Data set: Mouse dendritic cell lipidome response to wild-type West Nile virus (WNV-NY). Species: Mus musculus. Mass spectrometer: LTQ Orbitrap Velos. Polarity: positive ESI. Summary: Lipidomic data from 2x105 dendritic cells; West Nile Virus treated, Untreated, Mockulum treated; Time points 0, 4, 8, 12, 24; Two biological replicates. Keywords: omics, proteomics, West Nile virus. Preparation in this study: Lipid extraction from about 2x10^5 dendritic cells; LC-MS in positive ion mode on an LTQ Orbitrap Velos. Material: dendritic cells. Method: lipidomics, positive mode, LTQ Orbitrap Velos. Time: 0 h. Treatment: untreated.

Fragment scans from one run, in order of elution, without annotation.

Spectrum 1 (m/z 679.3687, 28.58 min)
194.1713; 0.274
220.1183; 0.211
317.2790; 0.223
318.2389; 0.634
319.2395; 0.437
335.3568; 0.263
336.3293; 1.000
337.3236; 0.451
384.2989; 0.280
400.2161; 0.354
619.5406; 0.208
621.5343; 0.218
661.5321; 0.543
662.4854; 0.374

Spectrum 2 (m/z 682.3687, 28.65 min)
228.1973; 0.111
393.0866; 0.036
525.1837; 0.140
581.2471; 1.000
637.3101; 0.650

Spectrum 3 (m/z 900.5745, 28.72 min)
175.1971; 0.095
337.2508; 0.122
485.4208; 0.110
509.2683; 0.092
601.4899; 0.109
621.4640; 1.000
623.0126; 0.092
798.5424; 0.181
843.6256; 0.092
844.5907; 0.134
865.7783; 0.124
872.3977; 0.103
882.3878; 0.116
883.5629; 0.147

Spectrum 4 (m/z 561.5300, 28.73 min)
263.2902; 0.113
264.2316; 0.094
280.2039; 1.000
281.3117; 0.412
282.2303; 0.891
283.0404; 0.079
332.4119; 0.052
455.1703; 0.141
504.4735; 0.050
505.3282; 0.257
526.6924; 0.142
543.4753; 0.131
544.5605; 0.658
552.6088; 0.054

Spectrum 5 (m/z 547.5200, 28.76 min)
254.2146; 0.552
263.2661; 0.176
280.3316; 0.815
355.3130; 0.207
434.4228; 0.158
488.4355; 0.180
491.3490; 0.345
502.2022; 0.260
512.5180; 0.193
515.4728; 0.136
516.3337; 0.158
529.4408; 1.000
530.5867; 0.895
531.4890; 0.151

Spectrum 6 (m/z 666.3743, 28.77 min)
215.1447; 0.029
223.0538; 0.038
271.2079; 0.068
279.1167; 0.093
335.1797; 0.106
433.1572; 0.056
453.1267; 0.076
509.1893; 0.401
565.2525; 0.151
621.3152; 1.000

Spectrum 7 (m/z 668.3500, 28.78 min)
331.1331; 0.248
369.1856; 0.125
377.0944; 0.151
387.1962; 0.663
433.1576; 1.000
511.1946; 0.028
527.2000; 0.034
583.2634; 0.269
621.3159; 0.029
623.3224; 0.104
639.3261; 0.851
668.3534; 0.162

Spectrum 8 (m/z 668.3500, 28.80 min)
387.2097; 0.031
433.1798; 0.114
583.2975; 0.056
612.3478; 0.023
622.3765; 0.024
623.3815; 0.170
639.3279; 1.000
640.0056; 0.042

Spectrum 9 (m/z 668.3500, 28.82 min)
387.2090; 0.035
433.1397; 0.122
583.2469; 0.049
622.3953; 0.025
623.3677; 0.187
639.3217; 1.000
640.1385; 0.023

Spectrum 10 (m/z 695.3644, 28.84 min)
283.2528; 0.247
416.2804; 0.261
429.2864; 0.134
475.0320; 0.211
619.2867; 0.126
622.4456; 0.350
639.3714; 1.000
641.8363; 0.178
657.9162; 0.116
668.2383; 0.165
677.4782; 0.376
678.5289; 0.417
684.1657; 0.202
686.9683; 0.128

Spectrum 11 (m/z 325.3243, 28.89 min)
109.0907; 0.232
111.1080; 0.309
137.0687; 0.157
151.1570; 0.150
163.1115; 0.167
165.1277; 0.195
179.2260; 0.224
207.1858; 0.228
253.2504; 0.280
279.3382; 0.166
280.3076; 0.254
289.3108; 0.499
293.1814; 0.172
307.2844; 1.000

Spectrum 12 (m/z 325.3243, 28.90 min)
97.1105; 0.088
109.0901; 0.124
153.1893; 0.086
165.1988; 0.137
179.2003; 0.208
197.2328; 0.103
235.1905; 0.148
253.1918; 0.149
279.2796; 0.091
289.3259; 0.622
293.3198; 0.193
297.1088; 0.089
307.3404; 1.000
308.3128; 0.102

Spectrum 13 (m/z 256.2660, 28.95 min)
122.1062; 0.061
139.0680; 0.087
178.9062; 0.080
180.0501; 0.260
202.1818; 0.174
210.2453; 0.213
211.2047; 0.128
214.1319; 0.069
220.2405; 0.231
224.1883; 0.515
228.2855; 0.188
238.2162; 1.000
239.2721; 0.200
239.8826; 0.079

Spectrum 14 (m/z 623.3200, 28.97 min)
242.1714; 0.063
271.2156; 0.052
273.2360; 0.062
336.2836; 0.087
337.1798; 0.068
361.0873; 0.062
417.1551; 0.336
433.1432; 0.153
434.1584; 0.272
435.1465; 0.086
510.2181; 0.201
511.2177; 0.299
566.3162; 0.319
567.2781; 1.000

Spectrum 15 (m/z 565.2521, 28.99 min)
215.1349; 0.042
241.2448; 0.053
271.2506; 0.093
279.1287; 0.052
281.3297; 0.030
297.1960; 0.090
335.1390; 0.159
453.1774; 0.079
509.1978; 1.000
509.9865; 0.024
547.5819; 0.050
548.4879; 0.021
556.4662; 0.082

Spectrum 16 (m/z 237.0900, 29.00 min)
116.9691; 0.696
134.9797; 0.116
152.9904; 0.034
195.0378; 1.000

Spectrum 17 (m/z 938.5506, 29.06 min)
488.5814; 0.401
659.3916; 0.674
710.4043; 0.456
732.3610; 0.886
738.5953; 1.000
834.4426; 0.354
852.1805; 0.455
854.0559; 0.531
862.6599; 0.595
895.4801; 0.539
900.6860; 0.761
907.3643; 0.637
916.7823; 0.954
920.5060; 0.549

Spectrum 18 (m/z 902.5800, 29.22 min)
283.3021; 0.473
285.1063; 0.394
396.2276; 0.300
572.5898; 0.341
603.6252; 1.000
606.3478; 0.280
610.6963; 0.484
623.5485; 0.496
696.3462; 0.583
713.6484; 0.290
782.6251; 0.230
843.5272; 0.734
884.6047; 0.360
885.6332; 0.343

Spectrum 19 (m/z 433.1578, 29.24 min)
215.1850; 0.078
223.0103; 0.063
244.9664; 0.087
271.2346; 0.051
279.1230; 0.222
289.2382; 0.026
290.1431; 0.024
321.0005; 0.387
322.9991; 0.055
335.1534; 0.330
377.1177; 1.000
378.2036; 0.028
415.3387; 0.102
416.3798; 0.066

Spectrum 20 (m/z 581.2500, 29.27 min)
147.1182; 0.106
189.1655; 0.026
239.0491; 0.094
295.1123; 0.046
337.0267; 0.487
393.0901; 0.658
469.1222; 0.261
525.1848; 0.970
581.2485; 1.000

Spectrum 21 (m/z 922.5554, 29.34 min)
415.4563; 0.333
525.3281; 0.295
635.6023; 0.309
643.2853; 0.967
644.5111; 0.810
659.4625; 0.311
670.4653; 0.330
726.0562; 0.400
834.7970; 0.278
864.8313; 0.490
887.4510; 0.465
899.8029; 0.305
904.3365; 0.609
905.6405; 1.000

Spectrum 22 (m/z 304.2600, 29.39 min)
135.9406; 0.012
194.9649; 0.011
195.1662; 0.014
214.7831; 0.014
304.2645; 1.000

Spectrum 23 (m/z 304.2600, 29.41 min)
156.1068; 0.068
177.1690; 0.058
179.0662; 0.052
179.7808; 0.076
219.2608; 0.057
220.2004; 0.042
222.1835; 0.088
223.0174; 0.058
243.1674; 0.041
258.1993; 0.039
269.1382; 0.186
270.2763; 0.053
286.2306; 0.507
287.2224; 1.000

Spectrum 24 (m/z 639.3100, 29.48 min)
331.1325; 0.074
337.0254; 0.027
338.0301; 0.024
377.0931; 0.047
387.1966; 0.081
393.0889; 0.048
394.0925; 0.089
395.0944; 0.057
433.1575; 0.128
526.1878; 0.121
527.1899; 0.258
582.2499; 0.227
583.2529; 1.000
639.3155; 0.226

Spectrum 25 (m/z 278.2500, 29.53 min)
163.1613; 0.058
177.2275; 0.051
196.1631; 0.029
208.1821; 0.044
222.1823; 0.049
233.2942; 0.047
243.1867; 0.398
261.2131; 1.000

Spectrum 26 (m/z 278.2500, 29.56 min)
137.1557; 0.034
156.1702; 0.027
169.9826; 0.021
177.0923; 0.043
184.1360; 0.044
196.1935; 0.025
198.1837; 0.021
208.2298; 0.077
219.2625; 0.028
222.2314; 0.032
233.2123; 0.030
243.1468; 0.375
260.2378; 0.108
261.2070; 1.000

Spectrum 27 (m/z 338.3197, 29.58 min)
191.1514; 0.073
212.0834; 0.090
223.1985; 0.070
240.2101; 0.067
242.1272; 0.066
264.1022; 0.066
267.3001; 0.083
278.2239; 0.080
282.2823; 0.190
291.3270; 0.070
302.3088; 0.080
303.3708; 0.620
320.3107; 1.000
321.3535; 0.986

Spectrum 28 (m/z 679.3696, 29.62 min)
293.3076; 0.212
318.2334; 0.427
319.3889; 0.224
336.3701; 0.227
337.3193; 0.261
363.2054; 0.266
366.3497; 0.246
621.4453; 0.787
623.3793; 0.333
632.5009; 0.399
634.4221; 0.215
643.6381; 0.236
661.4459; 0.517
662.5162; 1.000

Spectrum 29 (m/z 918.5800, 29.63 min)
282.3169; 0.023
581.3247; 0.043
582.4304; 0.023
637.3037; 1.000
638.4047; 0.303
639.4158; 0.257
901.7076; 0.044

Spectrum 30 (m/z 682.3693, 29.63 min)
393.0899; 0.037
525.1830; 0.156
581.2473; 1.000
637.3104; 0.485

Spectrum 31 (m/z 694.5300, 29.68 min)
233.0873; 0.397
261.9540; 0.153
291.2302; 0.332
299.7296; 0.386
328.7509; 0.234
349.1506; 0.272
407.3165; 0.183
444.9312; 0.224
465.4816; 0.180
473.9612; 0.199
502.9619; 0.167
532.0239; 0.230
677.4881; 1.000
686.0534; 0.632

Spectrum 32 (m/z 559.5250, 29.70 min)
245.2168; 0.035
263.1979; 0.039
280.1898; 0.445
312.3058; 0.022
385.4245; 0.026
433.2352; 0.034
503.4709; 0.021
504.3625; 0.083
507.5287; 0.059
524.5901; 0.353
525.5419; 0.043
541.3694; 0.037
542.4866; 1.000
543.2401; 0.052

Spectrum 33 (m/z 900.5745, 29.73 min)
369.2587; 0.083
476.3759; 0.081
509.2641; 0.286
565.4480; 0.084
606.3733; 0.147
608.3597; 0.087
621.3723; 1.000
682.3561; 0.136
796.7039; 0.128
837.3741; 0.132
844.7485; 0.406
850.1348; 0.152
879.3257; 0.115
883.7946; 0.180

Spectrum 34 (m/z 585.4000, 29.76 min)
133.0868; 0.030
163.1129; 0.045
164.1164; 0.029
219.1761; 0.912
220.1795; 1.000
221.1825; 0.404

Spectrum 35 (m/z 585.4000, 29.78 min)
219.1316; 0.824
220.1029; 1.000
221.0976; 0.413
221.7505; 0.030
511.3242; 0.026
512.2672; 0.029
567.4534; 0.032
568.4189; 0.121

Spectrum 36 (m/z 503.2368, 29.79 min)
117.0109; 0.046
147.0218; 0.113
165.0320; 0.033
175.0155; 0.021
210.1617; 0.125
321.0312; 0.456
347.0846; 0.041
377.0944; 1.000
433.1583; 0.154
447.1730; 0.111
503.2358; 0.645

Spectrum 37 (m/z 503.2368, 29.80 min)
210.1284; 0.028
377.1074; 1.000
377.9146; 0.021
433.1331; 0.999
433.7487; 0.047
447.2067; 0.319
485.3363; 0.026
486.4179; 0.022

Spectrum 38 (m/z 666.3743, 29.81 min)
147.1180; 0.040
215.1449; 0.071
223.0536; 0.183
271.2077; 0.118
279.1167; 0.219
297.1272; 0.026
335.1799; 0.084
377.0937; 0.039
397.0634; 0.030
433.1576; 0.256
453.1263; 0.206
509.1893; 0.528
565.2520; 0.078
621.3150; 1.000

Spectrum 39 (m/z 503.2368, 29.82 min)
210.1086; 0.038
377.1104; 0.931
433.1285; 1.000
433.7454; 0.039
447.1864; 0.262
485.5094; 0.025

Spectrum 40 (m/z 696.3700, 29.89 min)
177.1863; 0.161
281.1757; 0.159
309.2572; 0.146
311.3062; 0.728
312.3241; 0.657
463.3128; 0.148
533.3151; 0.214
637.4074; 0.269
638.6582; 0.419
664.7589; 0.132
678.5946; 0.777
679.5654; 1.000
683.2773; 0.154
684.6783; 0.846

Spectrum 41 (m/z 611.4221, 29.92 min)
149.0463; 0.030
221.0866; 0.040
239.0966; 0.023
285.0133; 0.024
286.0129; 0.028
299.0630; 0.040
332.2200; 0.022
355.0732; 0.076
356.0730; 0.098
443.1804; 0.135
499.2436; 1.000
555.3057; 0.192

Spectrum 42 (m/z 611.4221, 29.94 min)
355.0349; 0.094
356.0693; 0.139
482.2982; 0.026
499.3548; 0.106
538.2221; 0.036
555.3423; 1.000
556.0100; 0.040
593.6370; 0.037

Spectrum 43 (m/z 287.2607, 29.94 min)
97.0058; 0.067
98.9848; 0.095
99.0807; 0.026
111.0213; 0.031
125.0008; 0.063
135.0211; 0.027
147.1176; 0.029
160.9780; 0.090
161.0974; 0.023
162.9752; 0.060
177.0689; 1.000
224.9674; 0.045
245.2702; 0.031
269.2322; 0.028

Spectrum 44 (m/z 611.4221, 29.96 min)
355.1046; 0.069
356.1389; 0.130
482.3527; 0.041
499.3294; 0.111
538.2670; 0.053
555.3560; 1.000
592.7176; 0.021
593.5459; 0.065
594.4730; 0.032

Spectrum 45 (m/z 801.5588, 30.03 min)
203.0996; 0.079
219.1069; 1.000
504.1586; 0.021
560.3267; 0.042
727.8219; 0.023
728.4456; 0.061
783.8066; 0.116
784.5005; 0.271

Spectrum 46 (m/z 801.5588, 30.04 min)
203.0911; 0.055
219.1176; 1.000
219.9238; 0.021
560.3831; 0.025
728.2466; 0.103
783.5892; 0.067
784.5631; 0.260

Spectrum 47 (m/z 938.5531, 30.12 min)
283.0904; 0.157
284.2607; 0.136
427.2451; 0.200
518.5072; 0.126
544.1554; 0.272
559.5186; 0.140
567.6016; 0.130
597.3408; 0.146
659.3901; 1.000
660.3453; 0.596
829.4547; 0.162
901.7269; 0.150
903.2251; 0.204
921.6498; 0.533

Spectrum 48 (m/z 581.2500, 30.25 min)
147.1184; 0.020
219.1766; 0.028
239.0493; 0.024
295.1124; 0.017
337.0270; 0.104
393.0906; 0.234
394.0939; 0.032
469.1228; 0.078
470.1256; 0.016
525.1852; 0.569
526.1891; 0.136
581.2489; 1.000

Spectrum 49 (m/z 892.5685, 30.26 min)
256.2656; 0.177
283.2651; 0.070
284.2699; 0.036
393.0886; 0.046
469.0999; 0.022
525.1860; 0.137
581.2476; 1.000
637.3111; 0.434

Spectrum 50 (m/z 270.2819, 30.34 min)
158.0696; 1.000
172.1843; 0.038
195.1506; 0.027
196.1688; 0.025
197.1268; 0.114
198.1413; 0.055
215.1910; 0.503
216.1600; 0.308
252.2596; 0.070
253.2240; 0.031

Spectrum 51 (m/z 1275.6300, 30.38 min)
469.1465; 0.034
470.1554; 0.048
525.2628; 0.148
526.2953; 0.174
527.2034; 0.119
581.2852; 0.306
582.2632; 0.474
583.3201; 0.228
637.2471; 0.747
638.3599; 1.000
639.3362; 0.699
639.9381; 0.037

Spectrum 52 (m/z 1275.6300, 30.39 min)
469.1440; 0.065
525.3023; 0.105
526.2708; 0.146
527.3456; 0.097
581.2773; 0.333
582.2916; 0.440
583.3392; 0.264
637.3347; 0.726
638.3608; 1.000
639.3402; 0.622

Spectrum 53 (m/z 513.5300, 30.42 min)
256.2444; 0.507
257.2558; 1.000
258.2636; 0.543

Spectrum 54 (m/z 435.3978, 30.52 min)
109.1004; 0.021
154.0865; 0.446
171.1219; 1.000
400.3530; 0.034
418.3574; 0.722
419.0192; 0.029

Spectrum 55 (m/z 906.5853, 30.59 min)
270.2828; 1.000
429.1425; 0.090
480.4321; 0.080
588.4634; 0.079
627.3876; 0.197
647.5205; 0.062
649.3636; 0.069
651.1877; 0.274
765.8624; 0.104
803.2814; 0.058
856.4038; 0.093
877.1179; 0.088
889.6680; 0.525
900.9504; 0.151

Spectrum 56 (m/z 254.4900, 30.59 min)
102.0497; 0.882
191.0056; 0.925
237.2204; 1.000
251.1789; 0.965

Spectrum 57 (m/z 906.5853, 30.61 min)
270.3141; 1.000
595.4024; 0.230
627.4794; 0.416
635.7579; 0.160
637.5795; 0.246
651.4962; 0.591
678.7104; 0.169
757.6064; 0.146
845.6123; 0.169
846.8630; 0.145
848.5782; 0.142
862.2939; 0.116
888.5747; 0.159
889.5885; 0.681

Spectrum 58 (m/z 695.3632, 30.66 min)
311.2203; 1.000
439.1263; 0.740
566.4286; 0.603
635.0090; 0.526
637.2292; 0.598
639.3503; 0.951
658.0524; 0.824
659.8207; 0.847
660.7783; 0.600
669.2102; 0.461
677.3396; 0.515
678.3116; 0.629
683.8038; 0.610
687.3354; 0.799

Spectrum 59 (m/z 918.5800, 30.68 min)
581.4272; 0.031
583.2794; 0.030
600.8182; 0.049
626.5160; 0.023
637.4278; 1.000
638.4579; 0.629
639.3699; 0.779
693.6904; 0.035
747.1897; 0.024
791.5267; 0.238
853.6929; 0.029
862.7035; 0.041
883.7625; 0.041
901.8745; 0.067

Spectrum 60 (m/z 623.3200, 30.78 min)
272.2533; 0.075
336.3279; 0.083
337.2232; 0.074
353.2090; 0.125
354.2006; 0.182
417.1880; 0.189
433.2071; 0.305
434.2052; 0.470
435.1945; 0.156
510.2545; 0.247
511.2599; 0.298
565.2991; 0.073
566.3365; 0.562
567.3083; 1.000

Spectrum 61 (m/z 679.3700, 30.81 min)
184.0741; 0.352
249.1443; 0.056
311.9910; 0.077
353.1896; 0.247
365.4438; 0.070
548.4666; 0.070
550.0393; 0.068
565.2639; 0.077
621.3145; 1.000
624.8449; 0.066

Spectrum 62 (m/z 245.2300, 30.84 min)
119.1098; 0.146
121.1240; 0.281
123.1051; 0.120
133.1087; 0.529
135.1363; 0.245
147.1076; 0.706
149.1309; 0.478
161.1056; 1.000
163.1193; 0.569
175.1516; 0.985
177.1853; 0.148
189.1788; 0.740
203.1715; 0.299
217.2292; 0.383

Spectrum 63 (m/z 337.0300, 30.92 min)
83.0404; 0.341
141.0629; 0.326
150.9901; 0.073
159.0385; 0.175
162.9669; 0.603
174.9835; 0.232
181.0850; 0.051
221.1010; 0.056
227.0613; 0.153
239.0707; 0.258
254.9988; 0.158
307.0613; 0.120
319.2396; 0.139
337.0349; 1.000

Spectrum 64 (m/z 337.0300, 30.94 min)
83.0514; 0.664
141.0042; 0.542
150.9595; 0.174
159.0527; 0.332
162.9916; 1.000
174.9638; 0.333
181.0541; 0.096
220.9680; 0.148
226.9784; 0.271
239.0162; 0.440
254.9447; 0.276
257.0071; 0.086
307.0292; 0.203
319.2654; 0.185

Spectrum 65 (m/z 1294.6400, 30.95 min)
659.4524; 0.031
975.7084; 1.000
976.4916; 0.554
1159.0562; 0.039
1213.2686; 0.067
1256.6990; 0.041

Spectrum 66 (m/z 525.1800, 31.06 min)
141.0717; 0.062
159.0826; 0.031
169.0783; 0.031
227.0499; 0.066
239.0500; 0.331
240.0534; 0.035
283.1130; 0.050
295.1134; 0.037
337.0280; 0.062
393.0917; 0.039
413.0603; 0.089
469.1239; 0.685
470.1269; 0.152
525.1867; 1.000

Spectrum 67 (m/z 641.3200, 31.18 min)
339.0310; 0.053
340.0340; 0.032
394.0924; 0.038
395.0956; 0.078
396.0976; 0.097
397.1013; 0.064
472.1302; 0.041
527.1902; 0.078
528.1948; 0.194
529.1956; 0.313
583.2590; 0.045
584.2566; 0.354
585.2587; 1.000
641.3226; 0.147

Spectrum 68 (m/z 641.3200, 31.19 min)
528.3031; 0.041
529.2892; 0.029
583.3140; 0.176
584.3302; 0.940
585.3160; 1.000
585.9977; 0.039

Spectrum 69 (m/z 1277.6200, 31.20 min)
471.2351; 0.061
525.3253; 0.043
526.2156; 0.061
527.2519; 0.136
581.4006; 0.215
582.2905; 0.529
583.3466; 0.472
584.3022; 0.376
585.3440; 0.133
637.2910; 0.198
638.3359; 0.515
639.3430; 1.000
640.5110; 0.606
641.4688; 0.260

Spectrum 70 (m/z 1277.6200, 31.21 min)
525.2070; 0.049
526.1855; 0.057
527.3806; 0.115
529.2025; 0.074
581.2559; 0.273
582.4172; 0.594
583.3016; 0.443
584.3748; 0.285
585.1737; 0.149
637.5339; 0.290
638.3572; 0.603
639.3339; 1.000
640.3947; 0.706
641.4041; 0.249

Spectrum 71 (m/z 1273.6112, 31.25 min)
469.0731; 0.025
525.1635; 0.135
581.2367; 0.397
637.3009; 1.000
638.1610; 0.022

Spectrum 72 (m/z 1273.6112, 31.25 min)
469.1665; 0.028
525.2334; 0.137
581.2869; 0.395
637.3668; 1.000

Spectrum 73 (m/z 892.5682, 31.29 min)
256.2656; 0.128
393.0904; 0.083
525.1835; 0.246
526.1706; 0.045
581.2478; 1.000
637.3103; 0.430

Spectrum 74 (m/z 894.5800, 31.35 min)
582.3896; 0.026
637.3942; 0.154
638.4043; 0.908
639.3854; 1.000

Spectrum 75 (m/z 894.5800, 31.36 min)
582.2405; 0.034
637.4161; 0.251
638.4087; 0.815
639.4033; 1.000

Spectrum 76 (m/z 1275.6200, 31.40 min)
469.2206; 0.026
525.2075; 0.106
526.2192; 0.150
527.2056; 0.032
581.2767; 0.315
582.2919; 0.417
583.2343; 0.227
637.3649; 0.640
638.3329; 1.000
639.3739; 0.626

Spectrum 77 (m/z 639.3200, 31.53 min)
337.0265; 0.030
338.0293; 0.033
339.0315; 0.026
393.0896; 0.066
394.0932; 0.109
395.0948; 0.080
471.1275; 0.023
525.1892; 0.022
526.1880; 0.159
527.1906; 0.277
581.2520; 0.022
582.2509; 0.287
583.2537; 1.000
639.3167; 0.164

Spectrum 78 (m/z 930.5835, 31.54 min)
294.2714; 0.463
311.2873; 1.000
637.3488; 0.407
638.3732; 0.073
649.4123; 0.270
692.4072; 0.052
701.1324; 0.053
828.6130; 0.046
831.5619; 0.049
874.8551; 0.064
878.4197; 0.058
900.3883; 0.090
916.6123; 0.064
921.5768; 0.074

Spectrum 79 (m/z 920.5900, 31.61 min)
283.2084; 0.024
582.3214; 0.038
583.2249; 0.036
637.3544; 0.291
638.3186; 0.979
639.3308; 1.000
640.3748; 0.024

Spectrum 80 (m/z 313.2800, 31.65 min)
81.0658; 0.168
85.0957; 0.094
95.1168; 0.260
109.0976; 0.234
111.1098; 0.066
123.1037; 0.182
151.1220; 0.084
201.2144; 0.027
221.2301; 0.090
239.2170; 0.733
257.2513; 1.000
281.2443; 0.059
295.2951; 0.458
296.2141; 0.023

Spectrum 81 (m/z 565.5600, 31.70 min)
247.2911; 0.028
248.2890; 0.024
265.3002; 0.024
266.2895; 0.034
281.3206; 0.032
282.2334; 0.523
283.2616; 1.000
284.2704; 0.556
453.2825; 0.021
509.2299; 0.141
547.7143; 0.026

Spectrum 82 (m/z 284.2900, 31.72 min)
143.0624; 0.036
151.1363; 0.023
171.1807; 0.021
186.1288; 0.023
199.0590; 0.024
228.2558; 0.022
247.2767; 0.048
248.2766; 0.045
249.2484; 0.495
266.3008; 0.101
267.2419; 1.000
268.0614; 0.022

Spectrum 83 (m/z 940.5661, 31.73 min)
448.7542; 0.047
524.2902; 0.056
659.4094; 1.000
661.4120; 0.117
730.3674; 0.059
784.6699; 0.085
918.2710; 0.148
922.5675; 0.109

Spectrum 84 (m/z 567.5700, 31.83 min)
265.2462; 0.150
283.2930; 0.626
284.2073; 1.000
285.2977; 0.545
337.0720; 0.183
414.2055; 0.250
426.3354; 0.215
484.8112; 0.145
510.3179; 0.179
511.2680; 0.864
529.4264; 0.224
531.5798; 0.238
535.6687; 0.193
549.5518; 0.795

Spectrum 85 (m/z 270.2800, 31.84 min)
153.1110; 0.037
158.2078; 0.177
165.1612; 0.032
171.1814; 0.031
193.2139; 0.035
217.1727; 0.069
225.2267; 0.028
238.1715; 0.041
253.2782; 1.000

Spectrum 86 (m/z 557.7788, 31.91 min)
313.1919; 0.060
331.1252; 0.064
442.7803; 0.065
485.4541; 0.054
501.3028; 0.365
512.7458; 0.054
515.2877; 0.074
522.6000; 0.250
523.3946; 0.060
530.6121; 0.061
539.5782; 0.126
540.6108; 1.000
541.5939; 0.146
548.8273; 0.097

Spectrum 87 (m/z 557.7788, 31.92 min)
219.1236; 0.051
277.0888; 0.062
367.1206; 0.073
414.3883; 0.100
416.6805; 0.057
446.2570; 0.064
458.4442; 0.077
485.5390; 0.058
501.2404; 0.107
522.5027; 0.268
523.5667; 0.263
528.2654; 0.069
539.5200; 0.215
540.5544; 1.000

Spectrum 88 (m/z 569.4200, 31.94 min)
288.2350; 1.000
399.3605; 0.055
428.8828; 0.246
441.9871; 0.145
471.3697; 0.050
495.4377; 0.066
497.4763; 0.044
511.3359; 0.037
513.2898; 0.169
534.4951; 0.049
547.3516; 0.073
551.3702; 0.205
552.4359; 0.120
553.2804; 0.054

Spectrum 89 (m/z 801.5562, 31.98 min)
203.1096; 0.065
219.1483; 1.000
220.0799; 0.021
560.3029; 0.052
728.6050; 0.080
783.7257; 0.108
784.5361; 0.257

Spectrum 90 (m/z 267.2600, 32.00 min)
95.1280; 0.061
107.1169; 0.043
110.1310; 0.076
124.0494; 0.089
125.1386; 0.073
135.1629; 0.082
140.1746; 0.055
151.1936; 0.055
152.1986; 0.049
169.1313; 0.034
177.1642; 0.066
178.2122; 0.086
248.2888; 0.464
249.2697; 1.000

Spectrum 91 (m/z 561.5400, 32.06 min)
214.1042; 0.049
295.1842; 0.126
373.3872; 0.069
416.4552; 0.160
420.9788; 0.146
433.7363; 0.152
497.4139; 0.064
503.4700; 0.090
507.4717; 0.221
517.3921; 0.095
525.3805; 0.154
526.6127; 0.264
543.4721; 0.116
544.5076; 1.000
